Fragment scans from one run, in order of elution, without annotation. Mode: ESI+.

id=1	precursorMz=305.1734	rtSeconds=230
204.111   100
305.171   38
245.113   29
205.113   22
218.124   21
165.057   13
133.102   11
173.094   9
287.127   8
264.195   8
206.088   8
236.101   7
303.123   7
154.128   7
END

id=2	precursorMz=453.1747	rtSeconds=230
453.172   100
281.098   16
105.070   9
181.081   9
219.067   8
189.058   8
247.100   8
193.135   8
149.058   8
207.104   8
351.154   8
283.099   7
451.172   7
433.351   7
END

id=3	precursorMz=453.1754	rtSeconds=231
453.171   100
281.099   14
417.225   13
247.091   9
373.171   9
177.028   9
321.155   8
267.142   8
290.962   7
237.089   7
126.023   6
205.015   6
367.134   6
169.976   6
END

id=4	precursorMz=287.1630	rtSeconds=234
287.162   100
271.168   8
285.149   7
203.105   5
133.103   5
123.085   5
191.113   5
253.168   4
185.073   4
161.132   4
217.197   4
135.057   4
209.108   4
211.068   4
END

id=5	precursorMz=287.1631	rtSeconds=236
287.160   100
207.133   9
164.974   7
119.082   7
244.031   6
97.964   6
237.176   6
187.144   6
151.115   6
157.106   6
200.151   6
133.100   6
217.117   6
95.014   5
END

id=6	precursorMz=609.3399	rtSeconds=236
327.154   100
328.158   29
309.145   23
225.086   20
185.056   18
283.112   15
329.169   13
226.094   11
197.114   10
361.134   9
105.070   9
200.087   9
247.094   9
281.126   9
END

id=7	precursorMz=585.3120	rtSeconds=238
305.172   100
245.114   37
287.159   18
306.174   15
219.099   14
205.081   9
250.065   8
204.110   8
246.117   6
288.165   6
303.125   6
249.074   6
178.099   4
321.138   4
END

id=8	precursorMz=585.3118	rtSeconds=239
305.173   100
245.114   39
205.083   17
287.162   15
306.176   13
246.118   7
288.169   5
164.083   5
250.068   4
219.100   4
233.112   3
203.103   3
147.079   3
321.136   3
END

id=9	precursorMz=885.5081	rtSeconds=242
321.136   100
339.146   79
303.125   65
227.056   47
209.049   41
322.139   23
473.223   22
304.132   20
567.300   18
585.310   18
285.109   14
491.246   12
245.068   12
340.156   11
END

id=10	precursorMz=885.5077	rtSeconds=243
321.136   100
303.126   58
339.147   48
209.048   43
227.058   40
473.216   24
327.153   20
191.038   18
245.069   17
340.151   17
357.161   16
474.222   15
285.113   14
322.139   13
END

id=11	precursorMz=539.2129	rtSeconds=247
539.210   100
281.099   15
195.062   9
283.109   6
282.092   5
368.147   4
196.095   4
453.168   4
367.137   4
234.126   4
369.193   4
199.115   4
255.156   4
359.199   4
END

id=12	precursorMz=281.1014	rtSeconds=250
281.100   100
247.170   13
217.059   10
184.094   9
193.055   9
205.055   8
265.174   8
173.129   8
247.204   8
227.144   8
107.054   7
145.102   7
275.274   7
103.056   7
END

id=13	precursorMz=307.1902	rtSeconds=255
206.126   100
165.052   39
247.127   15
305.168   12
307.188   12
207.130   9
205.083   9
204.114   7
107.046   6
205.117   6
305.141   6
245.110   6
220.141   5
219.134   4
END

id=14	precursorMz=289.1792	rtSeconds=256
289.177   100
287.160   67
195.133   15
271.166   12
119.016   9
185.086   9
243.093   9
157.102   9
157.030   9
181.107   9
174.098   9
246.969   9
105.068   8
140.104   8
END

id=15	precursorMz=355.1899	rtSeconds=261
355.187   100
353.172   9
337.181   9
137.058   8
309.209   8
162.974   7
243.081   7
344.192   7
266.027   7
152.121   7
314.139   7
195.098   7
128.060   6
185.007   6
END

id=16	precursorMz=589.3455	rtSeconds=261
307.188   100
207.098   23
308.189   22
247.129   15
290.184   11
289.178   11
206.127   9
305.171   7
323.151   7
248.131   5
305.135   5
148.083   5
207.132   4
246.123   4
END

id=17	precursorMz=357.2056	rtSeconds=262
357.202   100
355.187   63
355.285   11
167.088   11
229.131   8
190.085   8
254.139   8
305.201   7
203.105   7
315.113   7
171.112   7
183.082   7
207.141   7
294.244   7
END

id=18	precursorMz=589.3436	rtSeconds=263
307.188   100
247.130   33
207.100   29
308.191   26
289.177   21
290.183   16
305.169   8
248.136   7
217.118   7
341.166   4
219.134   4
324.161   4
261.145   4
306.178   4
END

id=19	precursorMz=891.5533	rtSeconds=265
323.152   100
341.162   76
305.142   49
211.062   47
251.093   40
269.105   23
229.074   22
241.075   22
477.244   22
324.153   21
607.356   21
383.172   19
287.116   18
589.341   17
END

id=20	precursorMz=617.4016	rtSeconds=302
331.188   100
333.204   86
309.204   56
313.174   50
149.093   18
153.052   18
332.185   17
246.159   16
165.050   15
329.153   14
287.165   13
310.209   13
211.065   13
188.076   13
END

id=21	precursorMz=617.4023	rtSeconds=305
333.203   100
331.185   78
309.203   40
334.204   28
207.097   20
332.187   17
315.189   14
149.093   12
287.160   11
246.156   11
229.078   11
310.207   11
247.160   7
313.174   7
END

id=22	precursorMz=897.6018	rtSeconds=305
611.382   100
325.167   65
307.157   51
229.074   39
343.178   33
612.385   31
479.267   30
383.175   25
247.083   24
211.063   23
326.170   22
331.186   15
613.388   14
617.397   12
END

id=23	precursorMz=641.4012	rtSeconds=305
333.202   100
355.185   90
331.188   34
246.160   28
375.182   27
639.373   27
359.219   25
357.195   25
356.186   24
341.213   23
334.209   22
268.139   20
358.202   18
285.143   16
END

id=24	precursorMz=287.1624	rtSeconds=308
155.108   100
251.198   69
233.087   54
173.116   53
156.111   46
231.142   41
247.827   38
232.187   36
139.111   35
139.130   33
205.161   32
230.217   32
177.132   31
205.204   30
END

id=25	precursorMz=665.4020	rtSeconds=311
357.283   100
379.269   87
380.272   44
311.232   32
356.272   25
381.268   24
358.287   24
355.266   23
339.239   18
229.138   18
287.218   18
251.158   17
211.114   17
229.170   16
END

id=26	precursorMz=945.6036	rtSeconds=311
349.246   100
331.234   78
229.126   75
285.177   60
355.240   53
367.263   46
373.253   44
315.194   43
325.241   36
211.112   36
659.527   34
660.529   33
291.194   30
287.182   28
END

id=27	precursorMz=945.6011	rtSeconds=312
315.197   100
303.194   98
229.125   80
285.178   73
373.250   67
355.236   66
349.243   65
325.241   62
659.530   56
211.109   52
356.248   34
371.245   32
321.209   31
331.234   31
END

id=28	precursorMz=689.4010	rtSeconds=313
357.283   100
379.269   73
311.229   43
358.286   30
380.278   28
373.246   21
361.254   19
251.159   17
687.540   15
370.217   15
291.195   13
359.273   13
333.215   13
355.263   12
END

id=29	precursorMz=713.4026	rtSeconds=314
379.184   100
380.190   25
251.101   16
293.141   10
333.136   8
309.144   8
391.207   7
292.136   7
211.069   5
252.107   5
675.386   5
328.182   4
287.118   4
123.085   4
END

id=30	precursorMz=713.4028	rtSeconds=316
379.185   100
380.188   35
251.100   28
309.145   15
361.178   11
292.141   9
333.146   9
291.134   7
357.206   7
211.069   7
158.109   6
158.966   5
379.245   5
221.119   5
END

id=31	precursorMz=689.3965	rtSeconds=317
357.202   100
379.186   22
311.161   19
358.208   16
355.157   15
339.188   10
312.168   9
373.170   8
380.187   7
315.122   7
391.192   6
374.172   5
269.157   5
229.115   5
END

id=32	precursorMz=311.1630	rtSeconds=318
311.161   100
207.099   93
309.205   56
208.105   17
309.129   10
149.092   10
211.058   9
206.093   7
275.198   6
234.190   5
156.143   5
292.191   5
269.238   5
293.224   5
END

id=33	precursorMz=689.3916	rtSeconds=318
357.203   100
311.161   46
358.206   18
339.192   13
373.170   12
379.183   11
312.163   8
328.169   7
340.196   7
361.175   6
229.118   6
355.163   5
310.152   5
374.187   3
END

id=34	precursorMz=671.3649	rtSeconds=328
357.203   100
358.206   75
339.190   55
373.167   46
341.205   41
359.209   36
334.202   34
340.194   29
355.160   26
230.126   25
333.203   20
245.112   19
271.132   19
671.360   19
END

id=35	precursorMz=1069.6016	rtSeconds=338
735.382   100
379.186   34
361.177   33
241.078   27
401.162   26
736.393   23
253.080   19
377.167   19
171.039   18
737.393   18
293.067   18
189.053   16
402.169   16
383.152   15
END

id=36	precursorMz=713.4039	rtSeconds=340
379.184   100
711.283   97
361.173   36
380.189   23
539.204   13
453.171   13
213.048   13
201.050   11
172.044   10
362.176   8
368.150   7
657.363   7
367.139   7
381.195   7
END

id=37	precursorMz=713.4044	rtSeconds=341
379.183   100
711.282   62
453.170   31
361.174   28
281.100   25
380.187   21
201.044   13
367.138   12
195.062   12
213.047   8
375.172   8
184.045   8
103.986   8
212.042   8
END

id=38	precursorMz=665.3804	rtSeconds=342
357.204   100
191.068   58
333.203   28
355.157   21
358.207   12
192.068   12
663.412   11
165.052   11
373.168   9
334.208   8
195.029   8
286.094   7
231.127   6
357.272   6
END

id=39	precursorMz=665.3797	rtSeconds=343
357.203   100
191.066   43
358.208   29
333.199   22
191.093   17
355.173   16
165.053   16
353.160   14
335.162   13
271.124   13
192.069   11
373.168   11
327.204   11
485.224   11
END

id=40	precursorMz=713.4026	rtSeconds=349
379.186   100
361.172   24
173.019   20
161.022   10
380.192   10
228.069   7
547.276   7
383.220   7
135.045   6
213.049   6
399.128   6
242.089   6
429.226   6
484.304   6
END

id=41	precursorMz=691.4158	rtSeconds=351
357.203   100
358.205   28
151.036   24
379.184   10
359.215   9
339.191   6
355.157   5
191.064   4
271.129   3
173.018   3
373.164   3
380.184   3
340.192   3
152.042   2
END

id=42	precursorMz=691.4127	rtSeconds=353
357.203   100
358.202   31
151.038   31
272.136   23
359.218   20
271.130   18
379.183   16
355.183   14
173.024   14
340.197   13
231.102   12
201.059   10
233.119   10
191.072   10
END

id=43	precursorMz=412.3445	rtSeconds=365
412.342   100
333.216   8
312.096   7
295.290   6
285.115   6
245.121   6
270.127   6
375.183   6
298.149   6
395.165   5
152.072   5
170.080   5
176.084   5
298.916   5
END

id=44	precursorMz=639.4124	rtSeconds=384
639.407   100
171.878   3
619.787   3
413.664   2
351.957   2
315.184   2
366.201   2
528.641   2
574.992   2
636.426   2
161.061   2
321.087   2
275.119   2
333.139   2
END

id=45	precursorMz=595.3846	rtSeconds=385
595.380   100
155.065   5
355.168   3
581.448   3
127.074   3
231.027   2
509.281   2
357.196   2
123.045   2
357.162   2
128.038   2
261.148   2
155.128   2
453.217   2
END

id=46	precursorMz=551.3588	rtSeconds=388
551.354   100
155.068   3
408.020   2
171.065   2
433.190   2
154.997   2
531.331   2
379.180   2
145.018   2
480.060   2
271.129   2
287.145   2
131.087   2
247.126   2
END

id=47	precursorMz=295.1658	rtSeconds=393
295.162   100
151.074   7
167.036   7
191.173   7
160.132   6
279.234   6
135.126   6
196.036   6
251.093   6
195.057   6
163.111   6
154.118   5
158.961   5
280.236   5
END

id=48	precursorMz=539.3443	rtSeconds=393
289.146   100
307.159   61
290.150   40
308.160   13
311.147   9
291.144   7
147.053   7
181.880   7
525.360   6
286.158   6
414.238   6
206.898   6
353.123   6
202.991   6
END

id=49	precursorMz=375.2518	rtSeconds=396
375.249   100
289.145   17
295.164   17
307.156   14
296.176   7
310.165   5
373.256   5
289.270   5
281.110   5
312.012   5
229.101   5
243.141   5
288.993   4
244.168   4
END

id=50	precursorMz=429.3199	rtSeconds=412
429.322   100
226.950   18
214.131   15
281.895   10
191.072   9
386.861   9
305.145   9
339.209   9
201.169   9
300.919   8
405.199   8
327.673   8
262.124   8
426.351   8
END

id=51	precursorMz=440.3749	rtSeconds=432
440.372   100
152.077   10
339.255   8
224.911   6
106.062   6
181.103   6
330.174   6
153.067   6
173.125   6
229.073   6
156.148   6
211.061   6
340.969   6
405.210   6
END

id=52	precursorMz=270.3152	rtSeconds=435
270.317   100
251.207   14
238.169   11
155.113   10
252.207   9
256.091   8
202.056   8
95.082   8
210.105   8
125.098   7
176.967   7
244.019   7
229.085   7
257.137   7
END

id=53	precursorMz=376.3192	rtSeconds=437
376.316   100
374.184   12
291.167   9
309.172   8
299.026   8
331.216   7
166.057   7
227.939   6
299.928   6
373.927   6
195.079   5
334.200   5
311.253   5
349.177   5
END

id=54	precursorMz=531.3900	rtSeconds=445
531.387   100
333.281   13
192.075   10
499.368   10
285.905   8
489.486   8
458.022   8
392.310   8
133.082   8
327.932   8
493.006   8
117.064   7
372.155   7
407.847   7
END

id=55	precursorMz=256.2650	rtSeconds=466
256.262   100
178.987   5
188.978   4
97.990   4
200.190   4
115.076   4
177.128   4
196.934   4
213.923   4
214.142   4
167.139   3
214.912   3
231.102   3
193.057   3
END

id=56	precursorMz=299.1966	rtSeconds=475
299.196   100
219.205   17
297.238   14
220.937   13
139.109   11
237.219   10
276.249   10
157.125   9
261.080   9
279.224   8
235.825   8
280.983   7
189.057   7
216.019   7
END

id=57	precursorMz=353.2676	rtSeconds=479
353.265   100
329.205   10
351.246   7
330.167   7
313.314   7
128.076   6
199.145   6
286.171   6
303.184   6
250.028   6
338.341   6
94.962   6
225.040   6
229.155   6
END

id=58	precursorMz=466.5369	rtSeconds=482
466.534   100
353.268   11
105.070   7
425.338   7
135.051   6
347.361   6
406.373   6
353.171   6
207.092   6
209.111   6
442.192   6
270.307   6
464.532   6
191.124   6
END

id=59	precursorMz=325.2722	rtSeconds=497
325.271   100
286.307   6
136.125   5
206.128   4
262.209   4
178.100   4
321.202   4
321.145   3
265.239   3
195.054   3
287.311   3
317.198   3
323.177   3
323.299   3
END

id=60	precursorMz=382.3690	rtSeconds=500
382.367   100
308.331   3
272.191   2
334.884   2
281.133   2
355.306   2
330.336   2
130.091   2
220.920   2
149.058   2
379.121   2
302.775   2
319.022   2
380.277   2
END

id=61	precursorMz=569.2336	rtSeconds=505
569.229   100
226.947   13
362.922   10
158.961   8
207.087   5
527.576   5
390.703   4
534.810   4
523.952   4
531.960   4
299.202   4
424.904   4
519.474   4
549.355   4
END

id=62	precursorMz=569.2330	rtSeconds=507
569.231   100
226.950   11
362.923   10
430.922   7
294.943   6
435.183   6
299.190   5
245.059   4
498.900   4
304.259   4
195.137   4
301.226   4
363.931   4
460.560   4
END

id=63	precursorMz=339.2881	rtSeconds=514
339.286   100
297.895   9
272.941   8
308.212   8
131.975   8
312.173   7
337.315   7
285.286   7
177.168   6
132.988   6
151.057   6
245.221   6
285.249   6
270.140   6
END

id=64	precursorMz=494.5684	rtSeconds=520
494.566   100
226.950   12
288.919   12
270.314   6
356.918   4
183.142   4
213.125   3
288.226   3
424.906   3
191.105   3
322.326   3
362.921   3
410.327   3
386.286   3
END

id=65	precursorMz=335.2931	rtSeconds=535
335.289   100
319.051   11
128.959   9
273.886   8
333.205   7
235.147   7
214.921   7
220.936   7
332.892   6
95.088   6
158.965   5
END

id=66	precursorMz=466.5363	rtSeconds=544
466.534   100
339.234   3
448.336   3
128.139   3
464.383   3
158.965   3
309.240   3
463.049   3
135.057   2
242.284   2
417.794   2
443.176   2
353.297   2
222.093   2
END

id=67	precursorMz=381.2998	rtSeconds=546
381.297   100
109.102   8
267.260   7
130.091   7
171.011   7
331.224   7
379.322   7
104.919   7
338.091   7
379.413   7
147.943   6
300.912   6
331.188   6
295.181   6
END

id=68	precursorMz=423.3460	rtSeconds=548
423.344   100
288.923   8
124.929   4
226.971   4
214.910   4
216.927   4
406.209   4
140.076   4
151.145   4
420.725   4
220.933   4
350.305   4
226.944   4
329.093   4
END

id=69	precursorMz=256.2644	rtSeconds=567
256.264   100
111.116   8
223.106   7
158.966   6
122.056   6
185.926   6
189.156   6
238.259   6
254.210   6
213.922   5
241.050   5
164.007   5
195.911   5
178.989   3
END

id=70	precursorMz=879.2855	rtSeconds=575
471.103   100
473.100   58
472.110   30
474.107   26
172.117   13
286.033   9
475.089   8
270.024   6
226.953   6
128.144   5
802.780   5
116.054   5
182.071   5
252.027   5
END

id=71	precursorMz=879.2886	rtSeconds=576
471.102   100
473.102   44
472.109   28
474.107   27
172.112   26
128.141   10
475.108   9
475.100   7
226.949   7
270.014   6
320.859   6
466.533   6
227.084   6
116.052   6
END

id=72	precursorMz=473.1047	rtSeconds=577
471.104   100
473.102   72
172.115   12
435.321   7
471.320   6
128.141   6
395.164   6
268.021   4
116.050   4
200.954   3
289.792   3
439.355   3
173.118   3
174.112   3
END

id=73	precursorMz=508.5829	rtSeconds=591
508.581   100
97.102   9
172.114   9
499.849   8
270.307   8
346.790   7
447.730   7
307.930   7
272.912   7
394.328   6
503.907   6
458.738   6
499.355   6
284.292   6
END

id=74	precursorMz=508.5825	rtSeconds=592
508.580   100
306.894   11
374.879   8
442.854   7
371.143   7
276.104   7
355.386   7
439.155   7
229.155   7
465.793   7
318.792   6
465.260   6
493.539   6
506.576   5
END

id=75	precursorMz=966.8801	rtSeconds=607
494.563   100
495.574   47
495.301   41
496.572   16
226.949   13
158.961   11
966.879   9
362.920   9
496.299   9
900.737   9
497.300   8
638.733   8
643.275   8
760.823   8
END

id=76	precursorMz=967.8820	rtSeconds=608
494.564   100
495.563   34
226.948   18
492.539   17
495.306   14
496.573   13
496.309   12
898.762   12
967.881   12
498.901   10
495.032   9
517.512   9
965.527   9
413.239   9
END

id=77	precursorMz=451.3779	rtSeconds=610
451.375   100
413.261   18
234.796   7
228.228   6
226.948   6
268.846   5
449.209   5
178.985   5
391.798   5
414.265   4
END

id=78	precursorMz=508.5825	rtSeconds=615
508.581   100
306.897   11
270.315   8
256.299   7
255.288   6
444.305   6
297.171   5
364.360   5
439.155   5
308.881   5
506.586   5
463.127   5
242.923   4
336.800   4
END

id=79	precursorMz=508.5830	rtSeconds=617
508.581   100
256.268   9
215.830   8
285.297   6
306.899   6
471.806   5
226.952   5
256.292   5
282.885   5
505.540   5
478.826   4
506.562   4
440.344   4
198.892   4
END

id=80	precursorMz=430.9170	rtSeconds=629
226.952   100
429.372   52
158.962   18
184.888   8
320.870   6
428.296   5
429.315   5
362.920   5
294.929   5
208.214   4
250.891   4
91.060   4
413.380   4
159.969   4
END

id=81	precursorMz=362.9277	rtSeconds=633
158.962   100
226.951   56
90.975   10
316.206   9
122.122   9
246.856   9
137.133   8
330.134   8
227.942   8
361.184   7
321.048   7
141.180   7
123.118   7
162.012   7
END

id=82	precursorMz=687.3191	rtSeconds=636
687.317   100
527.199   23
642.279   19
685.442   18
226.948   17
509.207   17
510.204   16
643.283   13
184.110   12
542.227   12
231.100   12
483.206   12
332.813   11
624.848   11
END

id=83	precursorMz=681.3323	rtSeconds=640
681.330   100
593.276   18
594.278   17
549.284   16
503.240   10
226.953   8
635.289   6
679.432   6
504.237   6
636.285   6
530.235   5
575.268   5
362.920   4
595.283   4
END

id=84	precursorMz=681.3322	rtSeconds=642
681.330   100
593.272   21
549.284   13
226.954   11
503.243   10
550.288   8
595.276   8
594.280   7
678.461   6
635.289   6
607.292   5
495.268   5
504.257   5
243.936   5
END

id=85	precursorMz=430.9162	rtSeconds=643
226.952   100
294.939   12
184.891   10
91.983   9
364.941   9
428.317   8
362.924   7
391.290   7
158.964   7
429.241   7
143.958   7
227.953   7
228.953   6
320.859   6
END

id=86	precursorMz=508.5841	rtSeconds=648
508.581   100
226.952   11
256.305   5
270.307   5
441.293   5
442.300   4
306.896   4
182.152   3
414.776   3
487.810   3
353.030   3
506.537   3
158.969   3
269.310   3
END

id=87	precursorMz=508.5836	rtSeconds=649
508.581   100
441.294   8
442.304   6
226.950   4
506.532   3
506.564   3
306.895   3
414.773   2
311.268   2
335.242   2
205.116   2
284.830   2
375.199   2
352.895   2
END

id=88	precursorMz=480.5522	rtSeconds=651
480.551   100
441.296   17
442.310   7
439.135   7
441.130   3
442.137   3
169.060   3
464.502   2
422.786   2
184.889   2
226.947   2
228.262   2
411.143   2
158.962   2
END

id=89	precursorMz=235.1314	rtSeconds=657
235.129   100
135.054   10
138.073   8
149.111   7
191.876   7
158.966   7
192.903   7
199.873   7
219.099   7
END

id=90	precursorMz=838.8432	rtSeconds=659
226.952   100
566.889   58
702.867   50
430.912   45
634.878   32
362.928   28
567.891   19
498.900   18
158.965   15
294.938   12
703.854   12
770.857   12
496.561   11
494.560   9
END

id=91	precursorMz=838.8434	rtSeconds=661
226.952   100
566.890   90
702.864   57
430.911   46
634.879   39
362.926   38
158.965   23
770.850   18
441.292   17
568.894   17
756.899   12
256.292   12
524.823   12
498.899   11
END

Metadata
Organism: Cyanobacteria
Instrument: maXis
Preparation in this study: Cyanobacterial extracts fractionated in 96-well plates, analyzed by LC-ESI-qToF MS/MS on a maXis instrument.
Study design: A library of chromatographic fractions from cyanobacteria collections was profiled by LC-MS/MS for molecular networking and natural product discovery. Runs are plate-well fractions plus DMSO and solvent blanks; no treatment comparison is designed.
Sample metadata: method: LC-ESI-qToF MS/MS, maXis
Title: Cyanobacteria
MassIVE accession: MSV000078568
